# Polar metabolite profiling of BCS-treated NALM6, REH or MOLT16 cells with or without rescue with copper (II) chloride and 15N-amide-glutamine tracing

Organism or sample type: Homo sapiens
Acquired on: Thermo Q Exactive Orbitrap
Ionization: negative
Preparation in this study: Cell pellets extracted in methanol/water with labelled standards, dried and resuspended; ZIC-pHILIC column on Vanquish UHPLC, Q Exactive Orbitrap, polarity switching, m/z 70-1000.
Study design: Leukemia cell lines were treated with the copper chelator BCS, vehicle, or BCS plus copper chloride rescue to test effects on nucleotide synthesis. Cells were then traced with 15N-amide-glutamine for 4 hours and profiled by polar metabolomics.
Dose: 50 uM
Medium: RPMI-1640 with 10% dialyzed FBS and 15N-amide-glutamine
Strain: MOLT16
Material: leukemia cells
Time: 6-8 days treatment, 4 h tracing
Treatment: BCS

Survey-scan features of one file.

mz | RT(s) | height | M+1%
878.211 | 1152 | 4.4e5 | -
402.885 | 1152 | 3.9e5 | -
315.402 | 1152 | 3.6e5 | -
707.771 | 1152 | 3.5e5 | -
458.828 | 1152 | 3.4e5 | -
760.753 | 1152 | 3.3e5 | -
246.943 | 1152 | 2.5e5 | -
294.767 | 1152 | 2.3e5 | -
825.394 | 1152 | 2.3e5 | -
188.871 | 1152 | 2.1e5 | -
673.796 | 1152 | 1.7e5 | -
347.908 | 1152 | 1.5e5 | -
697.106 | 1152 | 1.5e5 | -
296.908 | 1153 | 1.3e6 | -
683.441 | 1153 | 6.5e5 | -
966.012 | 1153 | 5.4e5 | -
420.865 | 1153 | 3.9e5 | -
121.031 | 1153 | 2.9e5 | -
73.978 | 1153 | 1.9e5 | -
73.728 | 1153 | 1.7e5 | -
310.955 | 1153 | 1.7e5 | -
228.948 | 1155 | 4.8e5 | -
185.977 | 1155 | 4.6e5 | -
162.971 | 1155 | 4.4e5 | -
188.957 | 1155 | 2.5e5 | -
268.910 | 1155 | 2.4e5 | -
400.904 | 1155 | 2.3e5 | -
294.927 | 1155 | 1.9e5 | -
256.237 | 1155 | 1.6e5 | -
228.921 | 1156 | 9.7e5 | -
162.906 | 1156 | 5.5e5 | -
228.839 | 1156 | 4.3e5 | -
931.193 | 1156 | 2.9e5 | -
294.768 | 1156 | 2.2e5 | -
188.872 | 1156 | 2.2e5 | -
767.748 | 1156 | 2.0e5 | -
400.655 | 1156 | 2.0e5 | -
334.733 | 1156 | 1.9e5 | 63
226.019 | 1157 | 3.6e5 | -
295.035 | 1157 | 1.7e5 | -
123.972 | 1158 | 7.3e5 | -
306.922 | 1158 | 2.7e5 | -
101.990 | 1158 | 2.1e5 | -
229.023 | 1159 | 3.6e5 | -
122.974 | 1159 | 3.5e5 | -
803.070 | 1159 | 3.2e5 | 81
838.392 | 1160 | 2.9e5 | -
122.933 | 1160 | 1.9e5 | -
790.073 | 1160 | 1.7e5 | -
229.028 | 1160 | 1.6e5 | -
874.048 | 1162 | 1.9e5 | -
99.009 | 1163 | 3.6e5 | -
873.714 | 1163 | 2.6e5 | -
817.398 | 1163 | 2.5e5 | -
188.932 | 1163 | 2.3e5 | -
789.739 | 1163 | 2.3e5 | -
845.725 | 1163 | 2.0e5 | -
200.959 | 1165 | 2.3e5 | -
754.418 | 1165 | 2.3e5 | -
140.980 | 1166 | 2.2e6 | -
162.955 | 1166 | 4.4e5 | -
266.930 | 1166 | 3.1e5 | -
909.035 | 1166 | 1.7e5 | -
124.003 | 1168 | 3.0e5 | -
979.343 | 1168 | 2.1e5 | -
860.716 | 1168 | 1.5e5 | -
878.707 | 1175 | 1.7e5 | -
799.728 | 1177 | 2.7e5 | 33
124.003 | 1177 | 1.7e5 | -
693.763 | 1178 | 4.2e5 | 20
779.731 | 1178 | 3.2e5 | -
746.746 | 1178 | 3.1e5 | 30
832.714 | 1178 | 2.5e5 | 24
852.712 | 1178 | 2.0e5 | -
905.692 | 1178 | 1.6e5 | 53
640.781 | 1179 | 3.2e5 | 22
726.749 | 1180 | 3.9e5 | 20
620.785 | 1181 | 3.2e5 | 17
567.803 | 1181 | 2.7e5 | 14
587.799 | 1181 | 1.9e5 | -
355.874 | 1181 | 4.9e5 | 11
840.701 | 1181 | 4.9e5 | -
375.870 | 1181 | 4.8e5 | 8
673.767 | 1181 | 4.5e5 | 16
946.665 | 1181 | 3.4e5 | -
701.750 | 1181 | 2.4e5 | -
754.732 | 1181 | 2.1e5 | -
408.856 | 1182 | 6.9e5 | 14
628.772 | 1182 | 4.8e5 | 14
595.786 | 1182 | 1.7e5 | 28
734.736 | 1183 | 3.5e5 | -
562.800 | 1183 | 3.4e5 | 8
681.754 | 1183 | 2.2e5 | 22
962.640 | 1183 | 1.8e5 | -
787.718 | 1183 | 1.6e5 | -
575.790 | 1183 | 1.6e5 | -
709.737 | 1183 | 1.5e5 | -
648.769 | 1184 | 1.9e5 | -
603.773 | 1184 | 1.6e5 | 36
416.843 | 1184 | 1.8e6 | 6
350.871 | 1184 | 1.6e6 | 4
456.836 | 1184 | 8.0e5 | 5
522.807 | 1184 | 4.9e5 | 6
363.861 | 1184 | 2.9e5 | 19
856.674 | 1184 | 2.5e5 | -
750.710 | 1184 | 2.4e5 | -
689.741 | 1184 | 2.2e5 | 19
383.857 | 1184 | 2.0e5 | 25
644.746 | 1185 | 3.4e5 | 18
578.774 | 1185 | 2.0e5 | 12
636.759 | 1185 | 1.8e5 | 25
310.878 | 1186 | 2.0e6 | 3
99.009 | 1186 | 3.4e5 | -
424.830 | 1186 | 3.3e5 | 33
697.728 | 1186 | 2.0e5 | 24
432.817 | 1187 | 1.1e6 | -
472.809 | 1187 | 5.9e5 | -
538.781 | 1187 | 4.0e5 | 7
872.649 | 1187 | 2.1e5 | -
766.684 | 1187 | 1.6e5 | -
660.720 | 1188 | 2.6e5 | 23
594.748 | 1189 | 1.7e5 | 13
888.622 | 1189 | 1.6e5 | -
440.804 | 1189 | 1.6e5 | 37
488.783 | 1190 | 4.4e5 | -
676.694 | 1190 | 1.8e5 | 36
366.845 | 1190 | 1.1e6 | -
554.755 | 1190 | 3.4e5 | -
782.659 | 1190 | 1.5e5 | -
692.668 | 1193 | 1.8e5 | 29
